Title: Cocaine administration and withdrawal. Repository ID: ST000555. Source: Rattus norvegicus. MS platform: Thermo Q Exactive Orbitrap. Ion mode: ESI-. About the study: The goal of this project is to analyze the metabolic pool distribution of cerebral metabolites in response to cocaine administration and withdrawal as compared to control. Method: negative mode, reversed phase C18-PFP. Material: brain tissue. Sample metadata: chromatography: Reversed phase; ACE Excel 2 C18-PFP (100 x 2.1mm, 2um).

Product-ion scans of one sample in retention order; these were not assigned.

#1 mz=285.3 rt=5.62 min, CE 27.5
- top, above 60% of base peak: 266.3
- mid, 5-25%: 285.4, 267.2, 223.2
- low, below 5%: 270.4, 174.2, 145.1, 82.0

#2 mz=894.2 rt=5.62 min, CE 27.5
- top, above 60% of base peak: 832.4
- high, 25-60%: 773.4
- mid, 5-25%: 774.5, 747.4
- low, below 5%: 817.4

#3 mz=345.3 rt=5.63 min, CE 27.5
- top, above 60% of base peak: 313.2
- mid, 5-25%: 314.3
- low, below 5%: 331.2

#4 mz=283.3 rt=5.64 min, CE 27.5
- top, above 60% of base peak: 283.2
- high, 25-60%: 265.3
- mid, 5-25%: 187.2
- low, below 5%: 267.2, 266.3, 228.7, 227.2, 213.4, 199.5, 188.2, 176.2, 174.1, 134.7, 83.2

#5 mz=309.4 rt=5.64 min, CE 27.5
- top, above 60% of base peak: 291.2
- high, 25-60%: 309.4, 292.3
- mid, 5-25%: 295.5, 278.0, 265.2, 229.3, 217.2, 211.1
- low, below 5%: 290.1, 289.3, 248.4, 247.1, 235.3, 155.0

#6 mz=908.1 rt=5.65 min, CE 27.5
- top, above 60% of base peak: 602.4, 601.2, 580.3, 579.3
- high, 25-60%: 844.4, 832.4
- mid, 5-25%: 885.6, 856.5, 845.6, 837.9, 830.0, 825.3, 786.6, 785.7, 782.6, 773.7, 772.9, 771.2, 760.4, 759.2, 747.6, 745.5, 744.7, 630.1, 620.1, 603.3, 582.5, 581.4, 558.2, 424.1
- low, below 5%: 888.0, 858.6, 831.5, 830.8, 779.6, 627.8

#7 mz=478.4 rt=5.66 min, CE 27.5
- top, above 60% of base peak: 281.2

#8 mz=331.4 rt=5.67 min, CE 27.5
- top, above 60% of base peak: 313.2
- high, 25-60%: 314.3
- low, below 5%: 331.3

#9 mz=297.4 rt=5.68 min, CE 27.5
- top, above 60% of base peak: 279.3
- high, 25-60%: 297.3, 282.1, 280.4, 183.1
- mid, 5-25%: 282.8, 281.2, 278.3, 265.1, 253.2, 251.4, 198.0, 197.1, 185.2, 184.0
- low, below 5%: 294.2, 292.5, 268.1, 254.1, 243.3, 241.2, 237.1, 236.2, 235.1, 225.1, 223.9, 213.2, 211.8, 205.1, 202.1, 195.0, 173.1, 171.0, 170.1, 162.4, 157.2

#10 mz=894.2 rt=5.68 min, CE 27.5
- top, above 60% of base peak: 832.4
- high, 25-60%: 773.5
- mid, 5-25%: 774.5, 747.5
- low, below 5%: 818.5, 817.4, 816.8

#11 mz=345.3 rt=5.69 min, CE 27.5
- top, above 60% of base peak: 313.2
- mid, 5-25%: 314.4
- low, below 5%: 331.2

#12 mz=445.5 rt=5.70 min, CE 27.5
- top, above 60% of base peak: 313.3
- high, 25-60%: 415.3
- mid, 5-25%: 427.4, 416.4, 314.4, 191.1
- low, below 5%: 428.4, 331.4, 295.2

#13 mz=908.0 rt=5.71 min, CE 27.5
- top, above 60% of base peak: 844.3
- high, 25-60%: 845.7, 785.4, 744.8, 602.5, 579.2
- mid, 5-25%: 907.8, 883.6, 871.5, 862.7, 857.5, 856.3, 847.5, 832.6, 832.0, 830.7, 829.2, 825.1, 815.5, 814.5, 786.5, 773.4, 772.7, 771.6, 770.6, 759.8, 758.9, 747.3, 745.5, 738.3, 730.3, 686.8, 627.3, 620.4, 603.5, 580.4

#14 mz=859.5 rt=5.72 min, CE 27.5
- top, above 60% of base peak: 579.2, 281.2
- high, 25-60%: 417.3
- mid, 5-25%: 796.4, 737.5, 697.6, 696.7, 598.4, 597.3, 580.4, 577.4, 418.3, 415.2, 297.1, 282.2, 279.2, 241.0
- low, below 5%: 797.5, 782.5, 781.5, 723.5, 595.2, 435.3

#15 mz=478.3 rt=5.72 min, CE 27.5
- top, above 60% of base peak: 281.3

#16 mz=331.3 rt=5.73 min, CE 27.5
- top, above 60% of base peak: 313.3
- mid, 5-25%: 314.2
- low, below 5%: 331.2

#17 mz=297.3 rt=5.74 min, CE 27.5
- top, above 60% of base peak: 297.3, 279.3
- high, 25-60%: 282.0, 281.0, 280.3
- mid, 5-25%: 294.2, 278.2, 275.7, 268.7, 265.5, 254.3, 253.5, 252.7, 243.1, 239.2, 229.3, 221.3, 201.1, 198.0, 196.8, 189.1, 185.0, 184.2, 183.1, 182.4, 171.0, 163.2
- low, below 5%: 292.2, 282.8, 255.1, 236.8, 211.3, 209.3, 187.0, 175.0, 123.0

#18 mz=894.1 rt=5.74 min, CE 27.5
- top, above 60% of base peak: 832.4
- mid, 5-25%: 773.5, 771.7, 747.7, 747.0
- low, below 5%: 831.1, 818.6, 817.0, 815.6, 802.6, 774.6, 772.8, 761.6, 760.6, 745.7, 730.5

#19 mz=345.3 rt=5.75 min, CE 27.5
- top, above 60% of base peak: 313.3
- mid, 5-25%: 314.2
- low, below 5%: 331.3

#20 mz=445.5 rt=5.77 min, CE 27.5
- top, above 60% of base peak: 313.2
- high, 25-60%: 415.3
- mid, 5-25%: 427.4, 416.4, 314.3, 191.0
- low, below 5%: 428.4, 331.2, 295.2

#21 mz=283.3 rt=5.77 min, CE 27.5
- top, above 60% of base peak: 265.2
- high, 25-60%: 283.3, 199.1, 174.0
- mid, 5-25%: 266.2, 264.6, 263.2, 255.2, 189.1, 187.2, 173.2, 161.2, 135.0, 83.1
- low, below 5%: 253.1, 243.1, 239.3, 237.1, 229.1, 227.3, 225.1, 221.3, 214.2, 210.7, 200.4, 186.6, 183.2, 177.3, 175.1, 169.1, 163.1, 159.1, 155.0, 147.1, 145.9, 109.0

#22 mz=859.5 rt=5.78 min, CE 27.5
- top, above 60% of base peak: 579.2, 417.2, 281.3
- mid, 5-25%: 796.6, 597.2, 580.3, 577.3, 418.3, 415.2, 297.1, 282.3, 280.4, 279.3, 241.0
- low, below 5%: 697.7, 598.4, 595.6, 435.3, 315.0

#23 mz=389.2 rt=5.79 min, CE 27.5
- top, above 60% of base peak: 315.3, 297.3
- low, below 5%: 271.3

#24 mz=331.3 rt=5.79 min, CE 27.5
- top, above 60% of base peak: 313.4
- mid, 5-25%: 314.3
- low, below 5%: 331.3

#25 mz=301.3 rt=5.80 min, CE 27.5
- top, above 60% of base peak: 257.2
- mid, 5-25%: 283.1, 227.0, 203.2

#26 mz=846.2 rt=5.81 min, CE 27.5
- top, above 60% of base peak: 725.4
- high, 25-60%: 784.6, 726.3, 697.6
- mid, 5-25%: 794.5, 783.5, 782.3, 769.5, 723.5, 713.7, 699.5, 698.6, 696.7
- low, below 5%: 825.4, 808.6, 801.2, 795.9, 768.6, 755.2, 714.8, 711.9, 709.7, 444.9

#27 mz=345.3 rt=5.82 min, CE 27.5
- top, above 60% of base peak: 313.3
- mid, 5-25%: 314.3
- low, below 5%: 331.3

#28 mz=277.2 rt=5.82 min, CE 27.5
- top, above 60% of base peak: 233.2
- high, 25-60%: 259.1
- low, below 5%: 275.2, 260.2, 257.2, 247.1, 179.0

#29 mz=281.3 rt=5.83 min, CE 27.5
- top, above 60% of base peak: 281.2, 263.2
- high, 25-60%: 262.3
- mid, 5-25%: 264.2, 249.1, 248.0, 239.2, 237.2, 236.2, 223.1, 135.0
- low, below 5%: 250.7, 235.0, 234.0, 224.9, 224.1, 222.1, 221.1, 219.4, 211.0, 207.2, 205.1, 195.2, 191.0, 190.1, 183.2, 175.9, 161.1, 152.1, 149.9, 149.0, 125.1, 111.1, 96.9, 95.1, 83.0

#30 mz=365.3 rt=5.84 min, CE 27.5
- top, above 60% of base peak: 273.2
- high, 25-60%: 291.2
- low, below 5%: 331.3

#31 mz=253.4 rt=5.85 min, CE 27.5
- top, above 60% of base peak: 253.2
- mid, 5-25%: 235.2
- low, below 5%: 236.3, 233.2, 224.1, 222.3, 220.9, 220.1, 212.0, 209.1, 207.2, 206.2, 191.2, 164.9, 96.9, 82.9

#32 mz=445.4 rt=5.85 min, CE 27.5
- top, above 60% of base peak: 313.3
- high, 25-60%: 415.3
- mid, 5-25%: 427.4, 416.3, 314.3, 191.0
- low, below 5%: 428.4, 331.3, 295.2

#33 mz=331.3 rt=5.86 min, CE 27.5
- top, above 60% of base peak: 313.2
- mid, 5-25%: 331.3, 314.2

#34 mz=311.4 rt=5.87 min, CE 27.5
- top, above 60% of base peak: 293.2
- high, 25-60%: 311.2, 183.0
- mid, 5-25%: 294.4, 198.0, 196.8, 184.1
- low, below 5%: 282.0, 267.4, 254.1, 247.4, 240.1, 237.3, 226.0, 212.9, 211.0, 181.1

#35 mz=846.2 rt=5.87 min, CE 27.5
- top, above 60% of base peak: 725.4
- high, 25-60%: 784.6, 699.4, 697.6
- mid, 5-25%: 801.0, 795.7, 794.5, 783.7, 770.5, 769.6, 768.9, 726.4, 723.5, 713.7, 698.6, 696.5
- low, below 5%: 809.5, 808.7, 808.1, 802.2, 782.6, 781.2, 767.7, 755.7, 714.4, 710.5, 567.4, 403.1, 279.3, 269.2, 267.5

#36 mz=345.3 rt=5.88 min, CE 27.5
- top, above 60% of base peak: 313.3
- mid, 5-25%: 331.3, 314.2

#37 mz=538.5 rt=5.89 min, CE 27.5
- top, above 60% of base peak: 506.5, 336.4
- high, 25-60%: 507.6, 490.5, 352.3, 311.4
- mid, 5-25%: 520.4, 491.6, 337.3, 312.4, 310.4, 308.3, 293.4, 283.4, 244.2
- low, below 5%: 521.5, 405.4, 354.4, 353.3, 324.3, 309.3, 294.3, 265.3, 255.3, 183.2

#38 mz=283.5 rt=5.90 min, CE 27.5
- top, above 60% of base peak: 283.2, 265.3
- mid, 5-25%: 269.1, 266.3, 264.4, 255.2, 238.9, 221.2, 213.2, 199.3, 187.1, 174.1, 135.0
- low, below 5%: 268.4, 253.2, 251.5, 243.1, 242.0, 239.7, 215.5, 214.6, 212.1, 210.2, 209.1, 198.3, 185.2, 177.1, 173.0, 170.1, 169.0, 160.7, 159.1, 148.2, 105.1, 83.0, 81.1

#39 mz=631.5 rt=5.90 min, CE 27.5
- top, above 60% of base peak: 253.2
- high, 25-60%: 365.3, 303.3
- mid, 5-25%: 613.6, 612.6, 599.5, 598.7, 588.5, 570.4, 366.3, 301.3, 300.2, 281.3, 277.2, 275.2
- low, below 5%: 614.5, 589.4, 571.6, 485.4, 447.2, 347.1, 319.3, 318.2, 302.2, 283.4, 279.2, 256.4, 254.3

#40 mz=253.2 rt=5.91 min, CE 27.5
- top, above 60% of base peak: 253.1
- mid, 5-25%: 235.3
- low, below 5%: 236.3, 210.0, 111.1, 96.9
